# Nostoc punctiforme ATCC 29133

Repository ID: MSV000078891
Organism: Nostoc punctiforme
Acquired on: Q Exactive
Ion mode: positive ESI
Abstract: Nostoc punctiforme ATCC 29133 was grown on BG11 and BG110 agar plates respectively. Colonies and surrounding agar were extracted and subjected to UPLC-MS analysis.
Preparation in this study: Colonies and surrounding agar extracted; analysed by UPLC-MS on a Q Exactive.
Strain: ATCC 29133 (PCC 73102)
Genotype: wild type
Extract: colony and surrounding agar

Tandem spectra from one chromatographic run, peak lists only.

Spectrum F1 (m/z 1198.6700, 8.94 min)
86.097 = 384
155.082 = 105
169.098 = 109
169.134 = 103
183.150 = 145
199.108 = 121
215.139 = 999
216.143 = 110
226.119 = 507
227.103 = 202
243.135 = 82
252.135 = 99
309.155 = 366
323.171 = 220
323.208 = 67
327.166 = 164
337.224 = 105
339.203 = 175
351.202 = 102
365.219 = 89
379.233 = 79
408.219 = 70
408.265 = 75
422.240 = 107
436.258 = 212
441.235 = 193
452.212 = 99
565.299 = 140

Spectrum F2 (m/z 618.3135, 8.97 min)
59.075 = 14
81.071 = 32
84.081 = 16
86.097 = 26
102.092 = 23
115.039 = 26
123.117 = 284
124.120 = 15
128.108 = 16
159.065 = 83
176.091 = 69
196.062 = 16
202.107 = 21
216.123 = 999
217.127 = 109
242.139 = 52
298.203 = 30
332.238 = 17
404.191 = 443
405.196 = 83
430.210 = 21
618.310 = 106

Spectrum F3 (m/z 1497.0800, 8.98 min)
115.087 = 76
183.149 = 75
199.108 = 74
215.139 = 999
226.119 = 490
227.102 = 238
309.156 = 309
323.171 = 148
323.207 = 67
327.167 = 159
337.222 = 124
339.202 = 184
351.202 = 108
365.219 = 101
408.265 = 69
422.238 = 119
423.223 = 68
436.257 = 192
440.250 = 107
441.233 = 199
452.212 = 126
537.302 = 86
549.304 = 75
565.297 = 176
786.452 = 158
804.467 = 132
1244.693 = 112
1245.677 = 84

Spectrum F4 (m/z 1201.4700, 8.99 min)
86.097 = 403
113.048 = 51
155.081 = 73
183.150 = 185
199.108 = 95
215.139 = 999
216.142 = 67
225.123 = 60
226.119 = 648
227.103 = 182
309.156 = 379
323.170 = 195
323.206 = 56
327.168 = 186
337.225 = 69
339.203 = 193
351.203 = 77
408.218 = 57
422.241 = 54
423.227 = 60
436.256 = 195
441.234 = 240
442.238 = 60
452.214 = 91
537.303 = 80
548.375 = 47
565.297 = 208
566.304 = 58

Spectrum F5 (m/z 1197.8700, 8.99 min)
86.097 = 331
155.082 = 70
169.097 = 80
169.134 = 84
183.150 = 87
198.124 = 50
211.144 = 61
215.139 = 999
226.119 = 552
227.103 = 232
252.134 = 51
309.155 = 363
311.209 = 52
323.171 = 180
323.208 = 152
327.166 = 182
337.225 = 84
339.204 = 162
351.202 = 75
365.220 = 137
408.223 = 64
422.240 = 68
436.257 = 208
441.238 = 145
452.215 = 65
565.295 = 79
786.456 = 54
787.438 = 53

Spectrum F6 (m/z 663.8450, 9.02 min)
92.040 = 80
107.967 = 83
116.071 = 256
128.107 = 413
130.087 = 108
133.086 = 118
136.076 = 282
173.090 = 60
181.097 = 267
209.093 = 340
216.123 = 252
243.171 = 999
244.173 = 102
257.186 = 721
258.188 = 81
340.187 = 440
354.203 = 247
355.208 = 71
409.243 = 92
410.246 = 68
423.261 = 193
481.305 = 85
495.320 = 60
625.348 = 69
645.319 = 220
646.324 = 97
657.318 = 381
658.321 = 205

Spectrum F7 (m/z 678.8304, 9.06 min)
116.071 = 104
128.107 = 117
129.103 = 37
130.086 = 110
136.076 = 212
156.102 = 54
181.098 = 109
209.092 = 155
225.123 = 35
243.171 = 999
244.174 = 104
340.187 = 361
341.189 = 35
409.243 = 239
410.249 = 43
467.286 = 114
512.729 = 88
582.353 = 86
592.278 = 208
592.779 = 138
599.282 = 417
600.281 = 122
612.243 = 106
625.260 = 37
629.314 = 32
649.310 = 495
655.290 = 118
671.285 = 90

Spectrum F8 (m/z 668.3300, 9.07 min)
107.968 = 10
116.071 = 56
120.081 = 12
128.107 = 114
130.087 = 70
136.076 = 94
142.908 = 10
155.838 = 10
156.102 = 11
157.132 = 10
184.089 = 13
186.106 = 58
209.092 = 15
230.096 = 16
243.170 = 25
308.195 = 15
339.185 = 82
340.187 = 19
362.124 = 18
421.169 = 14
436.217 = 27
451.827 = 12
503.287 = 15
514.229 = 13
542.094 = 12
599.280 = 999
600.284 = 324
601.288 = 55

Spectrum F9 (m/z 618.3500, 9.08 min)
64.073 = 27
71.890 = 24
84.082 = 36
86.097 = 45
86.932 = 31
89.060 = 39
92.048 = 89
123.117 = 307
128.107 = 39
136.076 = 47
152.120 = 31
159.066 = 59
159.958 = 31
166.006 = 34
202.107 = 258
216.123 = 999
217.126 = 57
298.204 = 49
358.225 = 44
401.070 = 32
404.192 = 182
405.222 = 191
416.230 = 117
442.247 = 31
579.937 = 31

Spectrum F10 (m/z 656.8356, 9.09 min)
128.107 = 213
130.087 = 999
131.090 = 59
136.076 = 206
156.102 = 142
186.106 = 91
230.096 = 56
243.134 = 41
280.111 = 58
285.156 = 147
293.149 = 119
339.185 = 418
340.188 = 84
373.172 = 34
383.175 = 40
391.179 = 32
403.196 = 39
420.224 = 146
432.244 = 64
448.220 = 160
449.221 = 44
450.254 = 213
451.256 = 52
494.244 = 41
519.276 = 32
537.286 = 139
538.290 = 36
560.272 = 51

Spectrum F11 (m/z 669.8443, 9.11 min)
116.071 = 138
128.107 = 79
136.076 = 192
156.139 = 60
181.098 = 156
209.092 = 193
243.170 = 999
244.173 = 114
250.156 = 111
312.192 = 67
340.187 = 414
341.190 = 93
368.219 = 137
409.246 = 334
410.250 = 68
463.176 = 58
482.232 = 60
495.317 = 170
522.251 = 152
547.277 = 152
547.783 = 63
566.237 = 74
569.273 = 72
599.278 = 77
600.281 = 75
610.382 = 96
657.318 = 624
658.319 = 220

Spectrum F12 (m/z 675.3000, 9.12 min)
120.081 = 42
128.107 = 43
130.087 = 548
136.076 = 139
172.071 = 56
184.097 = 348
212.092 = 999
213.094 = 117
230.096 = 45
243.171 = 48
250.118 = 70
251.102 = 61
269.113 = 643
285.156 = 62
290.113 = 68
293.150 = 337
338.135 = 60
365.146 = 65
383.157 = 876
384.160 = 70
390.164 = 46
447.189 = 53
448.219 = 140
501.200 = 59
529.193 = 43
546.220 = 350
547.223 = 48
652.834 = 51

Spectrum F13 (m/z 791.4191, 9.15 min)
120.080 = 68
129.102 = 115
134.982 = 35
136.076 = 42
155.081 = 43
186.124 = 44
211.144 = 47
243.170 = 50
263.139 = 999
264.142 = 113
299.827 = 46
323.076 = 44
356.229 = 278
469.312 = 115
559.650 = 53
653.326 = 66
705.332 = 62
722.348 = 70
725.880 = 66
732.326 = 67
759.900 = 68
779.709 = 75
784.746 = 60

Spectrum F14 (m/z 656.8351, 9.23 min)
128.107 = 324
130.087 = 999
131.090 = 51
136.076 = 225
156.102 = 175
171.113 = 38
186.106 = 89
226.100 = 23
230.095 = 39
243.133 = 45
280.111 = 77
285.156 = 156
293.149 = 101
339.185 = 370
340.189 = 94
373.171 = 45
391.178 = 34
420.222 = 133
432.243 = 91
448.220 = 170
450.256 = 158
451.258 = 70
494.243 = 54
519.275 = 23
537.286 = 157
538.287 = 44
560.272 = 66
581.274 = 35

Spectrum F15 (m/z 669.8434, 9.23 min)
116.071 = 98
128.107 = 175
130.086 = 133
133.086 = 122
136.076 = 439
181.097 = 288
209.092 = 167
243.171 = 999
257.186 = 430
340.185 = 598
409.245 = 181
423.261 = 173
466.725 = 86
467.737 = 82
495.319 = 110
522.253 = 115
657.321 = 533
658.324 = 93

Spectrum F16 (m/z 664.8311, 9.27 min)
118.087 = 91
128.107 = 208
130.086 = 999
131.090 = 52
133.086 = 95
136.076 = 213
156.102 = 111
171.113 = 33
177.112 = 39
184.090 = 48
202.101 = 78
205.107 = 76
243.134 = 48
285.155 = 137
293.149 = 103
337.168 = 134
339.185 = 41
355.180 = 263
356.183 = 46
389.166 = 36
420.223 = 121
448.229 = 241
449.228 = 62
466.249 = 132
535.270 = 95
553.282 = 87
560.271 = 78
577.296 = 35

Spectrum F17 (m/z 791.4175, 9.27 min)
120.081 = 51
129.103 = 165
141.824 = 18
155.081 = 27
217.133 = 32
233.148 = 24
243.145 = 40
243.169 = 29
263.139 = 999
264.143 = 124
310.093 = 27
338.216 = 35
356.230 = 271
376.224 = 43
424.294 = 71
451.308 = 30
457.472 = 36
458.679 = 40
469.312 = 55
475.331 = 33
482.260 = 47
570.366 = 47
618.359 = 59
660.330 = 39
750.353 = 44
756.335 = 37

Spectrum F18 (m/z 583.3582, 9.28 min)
73.878 = 10
81.079 = 11
84.081 = 12
86.061 = 14
86.097 = 17
89.060 = 45
115.039 = 12
117.008 = 11
123.117 = 235
133.086 = 20
159.065 = 21
168.138 = 61
176.092 = 48
202.107 = 19
216.123 = 999
217.126 = 106
229.144 = 26
242.139 = 25
286.165 = 63
292.215 = 12
298.201 = 23
300.320 = 15
369.238 = 558
370.241 = 92
392.231 = 13
451.316 = 22
583.360 = 700

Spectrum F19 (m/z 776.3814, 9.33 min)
128.107 = 145
136.076 = 96
141.055 = 110
155.070 = 119
173.081 = 137
224.128 = 152
242.138 = 158
243.170 = 999
244.174 = 121
252.121 = 76
270.134 = 365
279.134 = 151
336.194 = 53
340.187 = 548
341.191 = 137
409.244 = 557
410.248 = 98
423.187 = 53
427.254 = 128
441.198 = 111
467.286 = 243
582.349 = 515
583.354 = 151
604.258 = 199
743.373 = 134
744.363 = 86
761.384 = 226
762.389 = 102

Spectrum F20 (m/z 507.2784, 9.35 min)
53.932 = 7
84.081 = 10
85.083 = 9
89.060 = 11
92.048 = 45
106.989 = 10
107.967 = 24
134.143 = 11
195.003 = 222
283.128 = 13
313.275 = 69
314.277 = 18
377.865 = 10
394.194 = 253
395.199 = 43
507.279 = 999

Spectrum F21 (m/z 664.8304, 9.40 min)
118.087 = 174
128.107 = 291
130.087 = 999
131.090 = 71
136.076 = 190
156.102 = 173
184.091 = 54
202.101 = 83
243.133 = 44
285.156 = 157
293.149 = 118
337.170 = 127
339.184 = 42
355.180 = 287
356.182 = 64
389.164 = 43
420.224 = 138
421.227 = 43
430.227 = 57
448.228 = 259
449.230 = 69
466.247 = 130
467.249 = 52
491.746 = 39
535.271 = 107
553.280 = 100
560.271 = 54
577.298 = 49

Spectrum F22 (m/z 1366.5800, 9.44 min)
110.072 = 281
120.081 = 401
129.103 = 83
183.149 = 220
200.140 = 49
211.145 = 86
218.080 = 47
229.155 = 999
230.157 = 65
249.124 = 83
275.125 = 89
277.118 = 88
394.172 = 53
506.213 = 79
615.278 = 66
643.267 = 56
938.483 = 48
1045.693 = 61
1055.480 = 52
1063.117 = 50
1138.693 = 187
1139.705 = 83
1157.544 = 55
1214.762 = 66
1229.634 = 68
1244.797 = 74
1298.850 = 66
1331.646 = 56

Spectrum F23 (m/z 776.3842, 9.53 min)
109.029 = 55
128.107 = 116
141.055 = 98
155.070 = 115
156.102 = 58
173.081 = 98
224.128 = 168
242.139 = 116
243.170 = 999
244.174 = 129
252.124 = 128
270.134 = 357
279.134 = 159
340.187 = 623
341.189 = 58
409.245 = 546
410.247 = 90
423.189 = 56
427.257 = 118
467.287 = 249
498.247 = 95
582.351 = 454
583.355 = 105
586.255 = 110
604.259 = 91
743.371 = 127
761.384 = 158
762.387 = 106

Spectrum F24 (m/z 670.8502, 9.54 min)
128.108 = 27
130.087 = 999
136.076 = 178
156.138 = 350
171.112 = 22
184.091 = 24
184.134 = 255
186.106 = 92
230.097 = 29
280.112 = 69
285.156 = 145
293.151 = 119
339.185 = 583
340.188 = 118
341.187 = 28
355.078 = 25
383.175 = 51
403.198 = 24
420.226 = 143
432.243 = 29
448.220 = 138
449.227 = 29
450.255 = 178
451.256 = 25
519.273 = 62
537.285 = 178
538.287 = 48
560.275 = 64

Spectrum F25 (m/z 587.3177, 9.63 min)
81.071 = 50
84.081 = 15
86.097 = 27
92.041 = 39
102.092 = 15
115.039 = 44
123.117 = 328
124.120 = 27
125.096 = 151
130.889 = 14
136.076 = 13
159.065 = 26
176.092 = 28
202.108 = 112
203.111 = 16
216.123 = 999
217.126 = 96
242.140 = 22
298.201 = 25
326.196 = 114
333.166 = 50
373.197 = 840
374.200 = 190
399.211 = 20
540.313 = 13
556.886 = 15
587.318 = 339

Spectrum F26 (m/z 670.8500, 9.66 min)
130.087 = 999
131.090 = 63
136.076 = 179
156.139 = 454
157.142 = 27
184.134 = 338
186.106 = 90
230.095 = 57
280.112 = 81
285.156 = 160
293.150 = 103
294.153 = 30
339.185 = 697
339.226 = 28
340.188 = 105
373.170 = 69
383.175 = 53
420.224 = 175
432.244 = 107
448.220 = 205
449.223 = 49
450.253 = 204
494.242 = 60
519.276 = 63
537.285 = 273
538.288 = 79
560.272 = 60
577.297 = 52

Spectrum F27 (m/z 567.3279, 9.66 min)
81.071 = 31
84.081 = 40
93.071 = 15
94.066 = 28
96.045 = 33
102.092 = 25
107.086 = 27
115.039 = 24
123.117 = 182
124.112 = 30
135.104 = 15
152.107 = 793
153.111 = 69
159.065 = 60
166.159 = 16
176.092 = 27
184.074 = 28
202.108 = 140
216.123 = 999
217.127 = 99
242.139 = 39
298.201 = 78
299.205 = 16
353.207 = 225
354.210 = 39
416.228 = 79
417.230 = 14
567.327 = 242

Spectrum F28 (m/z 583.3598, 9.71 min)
84.082 = 36
86.097 = 28
92.049 = 47
107.968 = 44
123.117 = 125
128.107 = 32
133.087 = 17
136.076 = 35
159.065 = 22
168.138 = 188
176.092 = 22
184.075 = 31
202.107 = 72
216.123 = 999
217.127 = 75
242.140 = 34
298.201 = 84
320.013 = 22
369.238 = 215
370.242 = 22
439.785 = 20
452.191 = 23
583.364 = 274

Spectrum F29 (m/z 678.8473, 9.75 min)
118.087 = 113
130.086 = 999
131.090 = 65
136.076 = 158
156.138 = 301
184.090 = 38
184.133 = 238
202.101 = 34
250.119 = 26
285.156 = 155
293.149 = 129
296.105 = 63
337.170 = 198
338.171 = 29
355.179 = 478
356.183 = 63
420.225 = 146
421.232 = 24
448.228 = 223
449.237 = 28
466.249 = 194
467.249 = 27
535.268 = 129
536.272 = 39
553.281 = 198
554.284 = 40
560.270 = 36
577.293 = 24

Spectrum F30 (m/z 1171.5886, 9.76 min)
86.097 = 133
209.092 = 74
243.170 = 182
279.135 = 69
285.156 = 156
295.130 = 87
308.194 = 60
312.192 = 157
336.192 = 211
340.187 = 999
341.191 = 79
409.172 = 76
409.245 = 853
410.248 = 90
420.226 = 73
427.257 = 193
448.219 = 89
467.288 = 727
468.290 = 81
572.237 = 63
573.227 = 71
582.350 = 596
583.356 = 141
780.721 = 53
854.069 = 48
856.452 = 179
874.469 = 61
1051.435 = 53

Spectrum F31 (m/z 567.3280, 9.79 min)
81.071 = 20
84.082 = 35
86.097 = 18
92.041 = 14
94.066 = 26
102.092 = 19
107.086 = 29
115.040 = 11
123.117 = 170
124.112 = 19
128.107 = 25
152.107 = 593
153.111 = 47
159.065 = 66
176.092 = 39
184.073 = 12
202.108 = 123
216.123 = 999
217.127 = 93
242.139 = 36
298.202 = 53
353.207 = 123
354.209 = 21
416.227 = 54
417.231 = 11
567.325 = 175

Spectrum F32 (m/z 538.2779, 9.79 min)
85.077 = 14
86.097 = 23
89.061 = 12
92.041 = 66
103.087 = 21
104.107 = 375
107.967 = 14
167.055 = 13
184.073 = 999
185.076 = 24
267.158 = 16
272.295 = 11
289.730 = 13
299.060 = 11
300.062 = 24
301.058 = 34
364.739 = 11
506.246 = 11
538.277 = 127

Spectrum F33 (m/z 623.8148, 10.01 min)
116.071 = 70
128.107 = 294
136.076 = 75
156.102 = 65
181.097 = 31
204.052 = 198
209.092 = 60
257.186 = 753
258.190 = 96
279.134 = 77
289.141 = 999
290.143 = 169
308.196 = 61
317.135 = 583
318.138 = 72
326.207 = 86
335.136 = 55
336.192 = 79
340.187 = 82
354.203 = 212
374.157 = 214
423.260 = 360
424.264 = 75
433.169 = 30
441.273 = 29
481.302 = 95
488.200 = 126
596.366 = 60

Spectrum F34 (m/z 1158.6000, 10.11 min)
86.097 = 51
92.049 = 186
136.076 = 58
209.092 = 57
226.108 = 295
243.171 = 87
279.134 = 197
283.128 = 59
308.198 = 51
312.193 = 89
336.192 = 106
340.187 = 839
341.190 = 94
397.173 = 248
409.245 = 999
410.248 = 103
427.256 = 212
467.287 = 608
468.289 = 72
560.234 = 245
572.618 = 56
582.349 = 757
583.357 = 197
986.477 = 292
987.493 = 64
1010.980 = 59
1056.972 = 52
1075.562 = 57

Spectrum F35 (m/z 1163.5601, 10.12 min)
92.041 = 284
204.248 = 46
310.819 = 49
348.354 = 49
489.266 = 170
585.261 = 84
697.279 = 999
698.281 = 266
767.403 = 54
1023.574 = 51
1051.524 = 90
1163.565 = 988

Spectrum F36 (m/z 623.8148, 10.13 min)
92.041 = 119
95.014 = 63
128.107 = 387
129.102 = 75
130.086 = 138
135.965 = 53
136.076 = 216
156.102 = 83
184.073 = 133
204.051 = 135
245.942 = 59
257.185 = 677
258.190 = 82
279.132 = 77
289.141 = 999
290.142 = 101
317.135 = 461
354.203 = 132
423.260 = 228

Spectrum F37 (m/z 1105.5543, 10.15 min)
86.097 = 33
185.876 = 28
258.934 = 29
380.134 = 32
499.445 = 38
543.276 = 45
566.686 = 31
585.268 = 292
586.270 = 57
803.113 = 33
829.360 = 36
1105.554 = 999

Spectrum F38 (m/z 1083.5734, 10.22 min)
84.082 = 179
92.048 = 66
267.171 = 112
279.135 = 117
279.170 = 319
336.193 = 67
392.255 = 173
448.217 = 172
535.325 = 351
536.326 = 67
563.319 = 735
564.322 = 123
622.356 = 265
650.351 = 426
651.357 = 126
698.387 = 411
699.395 = 67
708.373 = 173
726.383 = 999
727.387 = 353
785.419 = 310
795.400 = 226
796.396 = 68
813.414 = 657
814.419 = 260
841.441 = 108
928.473 = 68
968.502 = 115

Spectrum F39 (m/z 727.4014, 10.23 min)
122.097 = 24
123.118 = 76
138.128 = 41
159.065 = 32
180.138 = 76
216.123 = 742
217.127 = 65
242.139 = 25
298.199 = 32
312.181 = 999
313.184 = 155
381.238 = 16
430.208 = 21
513.281 = 54
727.401 = 95

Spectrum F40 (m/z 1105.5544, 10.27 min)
86.097 = 33
92.048 = 45
102.967 = 23
543.279 = 32
585.263 = 158
599.282 = 30
696.986 = 35
1105.556 = 999

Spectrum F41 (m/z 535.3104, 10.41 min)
92.048 = 13
128.107 = 22
137.060 = 61
167.056 = 12
195.004 = 40
203.143 = 23
213.128 = 11
221.154 = 36
231.138 = 11
249.148 = 299
250.152 = 46
267.159 = 739
268.163 = 113
269.136 = 20
293.148 = 12
299.063 = 59
323.185 = 900
324.189 = 198
355.211 = 90
356.217 = 11
415.037 = 10
422.226 = 227
423.231 = 38
505.300 = 11
535.310 = 999

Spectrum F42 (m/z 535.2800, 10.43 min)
84.081 = 20
86.097 = 82
89.060 = 12
113.060 = 18
116.071 = 12
128.107 = 86
136.076 = 47
137.060 = 75
156.102 = 12
167.056 = 20
172.072 = 14
195.003 = 73
203.142 = 20
221.154 = 46
249.148 = 352
250.151 = 66
267.159 = 821
268.162 = 137
269.136 = 39
299.062 = 96
323.185 = 999
324.188 = 207
340.293 = 19
355.212 = 108
415.034 = 15
422.227 = 183
423.228 = 38
505.296 = 16

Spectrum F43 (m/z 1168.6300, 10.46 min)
129.066 = 38
181.098 = 48
336.191 = 150
367.056 = 41
448.218 = 46
568.156 = 39
585.265 = 145
589.320 = 72
683.350 = 49
756.176 = 63
845.415 = 81
851.001 = 43
863.431 = 588
864.414 = 43
910.461 = 80
927.492 = 54
932.449 = 305
943.449 = 47
961.463 = 60
962.470 = 51
974.476 = 49
978.486 = 168
979.462 = 64
996.496 = 149
997.509 = 137
1087.541 = 999

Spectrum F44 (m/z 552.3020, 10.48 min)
84.082 = 26
86.097 = 26
97.892 = 12
107.967 = 16
128.107 = 54
130.086 = 64
136.076 = 58
137.060 = 19
156.102 = 19
177.799 = 12
184.074 = 15
216.123 = 57
221.155 = 20
226.790 = 17
249.148 = 112
250.151 = 13
267.159 = 371
268.163 = 83
269.135 = 158
321.865 = 15
323.185 = 999
324.189 = 194
355.212 = 134
446.847 = 14
457.109 = 13
481.738 = 20
485.171 = 15

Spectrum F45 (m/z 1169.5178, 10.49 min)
279.134 = 19
308.199 = 22
336.191 = 29
340.187 = 21
585.267 = 119
586.263 = 19
656.653 = 19
720.362 = 19
748.367 = 17
809.389 = 24
845.419 = 149
846.412 = 81
863.428 = 451
864.433 = 202
910.456 = 29
915.422 = 22
927.480 = 24
932.451 = 271
933.454 = 107
961.458 = 27
974.447 = 18
996.499 = 30
1059.546 = 64
1060.537 = 61
1066.757 = 17
1070.521 = 26
1087.545 = 999
1088.547 = 551

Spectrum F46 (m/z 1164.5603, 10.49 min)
279.134 = 162
308.196 = 97
336.191 = 398
340.186 = 187
392.256 = 163
448.219 = 195
507.320 = 166
563.318 = 198
564.331 = 89
576.337 = 182
618.350 = 194
698.387 = 186
726.383 = 393
727.379 = 201
787.432 = 209
824.411 = 242
841.443 = 379
875.425 = 430
892.453 = 473
893.445 = 545
894.447 = 96
902.498 = 95
910.464 = 999
911.468 = 427
950.497 = 494
951.496 = 253
1065.561 = 362
1066.559 = 195

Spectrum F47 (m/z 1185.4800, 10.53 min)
86.097 = 58
150.106 = 57
159.799 = 46
174.822 = 48
202.249 = 53
476.972 = 64
515.252 = 69
527.655 = 61
601.225 = 85
627.031 = 54
627.202 = 85
728.366 = 98
816.664 = 65
833.824 = 63
879.385 = 70
938.404 = 60
1087.534 = 107
1103.287 = 74
1103.510 = 999
1104.515 = 607

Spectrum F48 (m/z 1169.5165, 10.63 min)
86.097 = 69
88.953 = 49
92.041 = 324
242.859 = 74
546.852 = 59
585.261 = 94
845.427 = 88
863.422 = 316
864.426 = 134
932.443 = 242
1087.547 = 999
1088.544 = 562

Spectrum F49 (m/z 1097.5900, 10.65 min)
84.081 = 199
130.086 = 292
267.171 = 135
279.170 = 301
285.157 = 99
293.149 = 128
364.261 = 115
392.254 = 163
420.224 = 125
448.221 = 144
479.285 = 142
535.324 = 360
536.321 = 115
563.318 = 674
564.325 = 152
622.356 = 242
650.351 = 370
698.387 = 393
699.389 = 143
708.370 = 203
726.382 = 999
727.386 = 338
785.418 = 249
786.425 = 119
795.404 = 214
796.396 = 156
813.413 = 608
814.413 = 216

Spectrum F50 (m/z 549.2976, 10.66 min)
84.081 = 50
86.097 = 79
128.107 = 253
129.111 = 20
130.087 = 999
131.090 = 65
136.076 = 203
137.080 = 16
156.102 = 178
171.113 = 30
199.108 = 21
243.134 = 48
267.171 = 15
279.170 = 72
280.173 = 13
285.156 = 24
293.150 = 54
364.259 = 18
392.255 = 27
420.222 = 20
437.275 = 12
448.219 = 32
451.295 = 13
452.247 = 13
506.297 = 14
518.297 = 18
535.325 = 30
536.321 = 12

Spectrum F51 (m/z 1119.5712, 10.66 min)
92.049 = 35
160.146 = 9
163.941 = 9
215.977 = 9
543.280 = 68
599.282 = 270
600.286 = 62
745.467 = 13
962.495 = 13
1101.564 = 15
1119.571 = 999
